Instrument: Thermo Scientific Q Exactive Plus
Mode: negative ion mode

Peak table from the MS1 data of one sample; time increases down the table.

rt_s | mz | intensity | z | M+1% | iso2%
915 | 231.9316 | 4.3e5 | - | - | -
915 | 701.5358 | 2.5e5 | 1 | 47 | 12
915 | 586.5049 | 2.4e5 | 1 | 40 | 8
915 | 293.1793 | 1.8e5 | 1 | 13 | -
915 | 355.1581 | 1.8e5 | 1 | 19 | -
915 | 265.1479 | 1.4e5 | 1 | 11 | -
915 | 616.5154 | 1.2e5 | 1 | 38 | 9
915 | 339.1998 | 1.1e5 | 1 | 22 | -
915 | 491.3856 | 1.1e5 | 1 | 31 | 11
915 | 481.1569 | 2.1e5 | 1 | 32 | 12
915 | 113.9261 | 1.3e5 | - | - | -
916 | 462.3713 | 1.4e5 | 1 | 34 | -
917 | 106.0410 | 9.1e5 | - | - | -
917 | 146.9659 | 1.2e5 | - | - | -
917 | 90.0097 | 1.1e5 | - | - | -
918 | 124.0015 | 3.4e5 | 1 | 3 | -
919 | 196.0363 | 2.3e5 | 1 | 9 | -
919 | 101.9808 | 2.0e5 | - | - | -
919 | 191.0074 | 1.7e5 | 1 | 7 | -
919 | 84.9906 | 1.9e5 | - | - | -
919 | 131.0361 | 1.1e5 | - | - | -
919 | 145.0518 | 1.0e5 | - | - | -
920 | 699.5201 | 1.3e5 | 1 | 51 | -
920 | 107.0362 | 1.2e5 | - | - | -
920 | 90.0097 | 1.2e5 | - | - | -
920 | 381.1738 | 1.6e5 | 1 | 27 | -
921 | 231.9317 | 3.1e5 | - | - | -
921 | 265.1480 | 1.4e5 | 1 | 12 | -
921 | 281.2486 | 1.4e5 | 1 | 20 | -
921 | 293.1794 | 1.2e5 | 1 | 14 | 6
921 | 339.1998 | 1.1e5 | 1 | 21 | 6
922 | 106.0410 | 4.4e5 | - | - | -
924 | 146.9659 | 1.1e5 | - | - | -
924 | 169.0254 | 5.3e5 | - | - | -
924 | 124.0015 | 4.0e5 | - | - | -
924 | 101.9808 | 1.8e5 | - | - | -
924 | 145.0516 | 9.9e4 | - | - | -
925 | 191.0074 | 2.0e5 | 1 | 7 | -
926 | 84.9907 | 1.8e5 | - | - | -
928 | 124.0015 | 4.2e5 | 1 | 4 | 1
929 | 131.0363 | 1.7e5 | - | - | -
929 | 145.0520 | 1.7e5 | 1 | 5 | -
929 | 107.0363 | 1.6e5 | - | - | -
929 | 90.0097 | 1.5e5 | - | - | -
929 | 83.0251 | 1.1e5 | - | - | -
930 | 337.2054 | 1.4e5 | 1 | 21 | 2
930 | 84.9907 | 1.6e5 | - | - | -
931 | 131.0362 | 1.7e5 | - | - | -
931 | 145.0519 | 1.7e5 | - | - | -
931 | 90.0097 | 1.7e5 | - | - | -
931 | 83.0251 | 1.4e5 | - | - | -
931 | 101.9808 | 1.2e5 | - | - | -
931 | 107.0363 | 1.1e5 | - | - | -
935 | 144.9234 | 3.0e5 | - | - | -
935 | 106.0410 | 9.3e5 | - | - | -
936 | 90.0097 | 1.3e5 | 1 | 4 | -
936 | 124.0015 | 3.7e5 | - | - | -
937 | 497.2942 | 1.1e5 | 1 | 28 | 4
937 | 653.5108 | 1.9e5 | 1 | 40 | 9
938 | 144.9234 | 4.4e5 | - | - | -
938 | 84.9907 | 1.2e5 | - | - | -
944 | 90.0097 | 1.1e5 | - | - | -
946 | 603.3900 | 4.3e5 | 1 | 40 | 9
946 | 642.4007 | 2.7e5 | 1 | 38 | 10
946 | 90.0097 | 1.7e5 | - | - | -
947 | 131.0363 | 1.2e5 | 1 | 7 | -
952 | 106.0409 | 9.2e5 | - | - | -
953 | 511.3098 | 2.4e5 | 1 | 29 | 4
954 | 106.0410 | 8.9e5 | 1 | 6 | -
955 | 124.0015 | 3.4e5 | - | - | -
957 | 124.0015 | 3.7e5 | - | - | -
957 | 144.9234 | 3.0e5 | - | - | -
959 | 124.0015 | 4.1e5 | 1 | 3 | 1
959 | 191.0074 | 1.9e5 | - | - | -
959 | 131.0362 | 1.2e5 | 1 | 7 | -
959 | 145.0518 | 1.1e5 | 1 | 7 | -
964 | 183.9343 | 1.7e5 | 1 | 3 | 3
964 | 84.9907 | 1.5e5 | - | - | -
965 | 144.9233 | 8.8e5 | 1 | 1 | 3
965 | 145.9235 | 1.0e5 | - | - | -
965 | 100.9335 | 9.4e5 | - | - | -
965 | 600.5207 | 2.2e5 | 1 | 37 | 9
965 | 116.9207 | 1.7e5 | 1 | 7 | 2
965 | 231.9316 | 1.4e5 | - | - | -
965 | 339.1998 | 1.1e5 | 1 | 23 | 6
965 | 265.1479 | 1.0e5 | 1 | 10 | 5
965 | 101.9337 | 1.0e5 | - | - | -
965 | 465.3041 | 9.7e5 | 1 | 30 | 3
965 | 525.3254 | 2.5e5 | 1 | 35 | 4
965 | 99.9257 | 1.1e5 | - | - | -
965 | 383.1894 | 1.1e5 | 1 | 27 | 2
966 | 591.3899 | 5.6e5 | 1 | 40 | 8
966 | 84.9907 | 1.1e5 | - | - | -
967 | 145.0518 | 1.6e5 | - | - | -
967 | 107.0362 | 1.2e5 | - | - | -
967 | 83.0251 | 1.1e5 | - | - | -
967 | 676.4064 | 1.1e5 | 1 | 41 | 11
968 | 90.0097 | 1.8e5 | 1 | 4 | -
968 | 131.0362 | 1.7e5 | - | - | -
968 | 116.0253 | 9.9e4 | - | - | -
